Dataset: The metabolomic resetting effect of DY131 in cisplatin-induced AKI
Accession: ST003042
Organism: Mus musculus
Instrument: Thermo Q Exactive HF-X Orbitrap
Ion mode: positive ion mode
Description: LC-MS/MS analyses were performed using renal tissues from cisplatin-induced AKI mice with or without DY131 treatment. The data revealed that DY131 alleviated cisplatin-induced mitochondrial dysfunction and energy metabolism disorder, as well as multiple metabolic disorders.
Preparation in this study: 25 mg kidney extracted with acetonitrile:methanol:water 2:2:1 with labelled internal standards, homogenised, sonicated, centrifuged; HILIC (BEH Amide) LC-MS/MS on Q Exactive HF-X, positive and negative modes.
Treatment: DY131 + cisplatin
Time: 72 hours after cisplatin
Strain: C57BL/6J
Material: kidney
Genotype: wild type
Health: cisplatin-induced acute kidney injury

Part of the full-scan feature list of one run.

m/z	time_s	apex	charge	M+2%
302.2	469	2.9e4	-	-
207.2	469	2.5e4	-	-
334.1	470	1.0e5	-	-
315.1	470	8.7e4	-	-
422.0	470	6.5e4	-	-
420.2	470	6.1e4	-	-
209.2	470	5.0e4	-	-
296.2	470	4.7e4	1	-
428.1	470	3.9e4	-	-
293.1	470	3.4e4	-	-
215.1	470	1.5e4	-	-
224.1	470	9.2e4	-	-
291.1	470	5.5e4	-	-
270.1	470	4.7e4	-	-
191.0	470	2.1e4	-	-
234.1	471	1.8e5	-	-
313.0	471	1.7e5	-	-
277.1	471	6.7e4	-	-
650.1	471	3.3e4	-	-
338.1	471	2.9e4	-	-
179.1	471	2.4e4	-	-
267.1	471	1.8e4	-	-
302.1	472	2.8e5	-	-
341.0	472	1.1e5	-	-
200.1	472	3.2e4	-	-
263.0	472	1.9e4	-	-
309.2	472	1.4e4	-	-
505.2	473	4.3e4	-	-
499.0	473	2.3e4	-	-
176.0	474	9.1e4	-	-
486.1	474	7.1e4	-	-
663.1	474	4.5e4	-	-
815.1	475	3.5e4	-	-
373.9	475	2.6e4	-	-
430.9	475	2.3e4	-	-
288.2	476	1.8e5	-	-
281.0	476	7.9e4	-	-
302.9	476	4.0e4	-	-
201.0	476	3.9e4	-	-
431.2	476	3.7e4	-	-
416.9	476	3.3e4	-	-
317.0	476	2.7e4	-	-
177.1	476	2.5e4	-	-
438.8	476	1.7e4	-	-
398.1	476	1.6e4	-	-
274.1	477	1.8e5	-	-
631.1	477	1.6e5	-	-
365.1	477	5.0e4	-	-
390.1	477	2.5e4	-	-
305.1	478	3.0e5	1	-
372.1	478	5.0e4	-	-
299.1	478	3.4e4	-	-
483.0	478	2.7e4	-	-
279.0	478	2.1e4	-	-
191.2	478	2.1e4	-	-
290.1	478	1.9e4	-	-
242.0	479	1.5e5	-	-
80.0	479	3.4e4	-	-
321.0	479	2.3e4	-	-
444.1	479	1.8e4	-	-
179.1	479	1.1e4	-	-
478.1	480	8.6e4	-	-
276.2	480	4.0e4	-	-
450.0	480	3.4e4	-	-
260.0	480	2.4e4	-	-
499.0	480	1.6e4	-	-
189.0	480	1.5e4	-	-
253.1	481	2.1e5	1	-
679.1	481	5.3e4	-	-
319.2	482	4.4e4	-	-
119.1	482	3.1e4	-	-
569.1	482	2.6e4	-	-
107.1	482	2.5e4	-	-
82.1	482	2.1e4	-	-
155.0	483	3.3e5	-	-
362.0	483	1.9e5	-	-
288.3	483	1.8e5	1	-
487.1	483	8.0e4	-	-
387.1	483	7.8e4	-	-
260.1	483	6.1e4	1	-
337.1	483	5.7e4	-	-
494.2	483	4.6e4	-	-
212.2	483	4.5e4	-	-
219.1	483	4.4e4	-	-
490.1	483	3.9e4	-	-
183.1	483	3.7e4	-	-
80.0	483	3.1e4	-	-
503.0	483	2.1e4	-	-
164.0	484	1.8e5	-	-
424.1	484	1.4e5	-	-
220.0	484	9.8e4	-	-
367.0	484	8.8e4	1	-
377.1	484	7.4e4	-	-
565.1	484	3.8e4	-	-
441.0	484	3.6e4	-	-
200.1	484	3.5e4	-	-
505.1	484	3.4e4	-	-
589.0	484	2.4e4	-	-
323.2	484	2.2e4	-	-
213.2	484	2.2e4	-	-
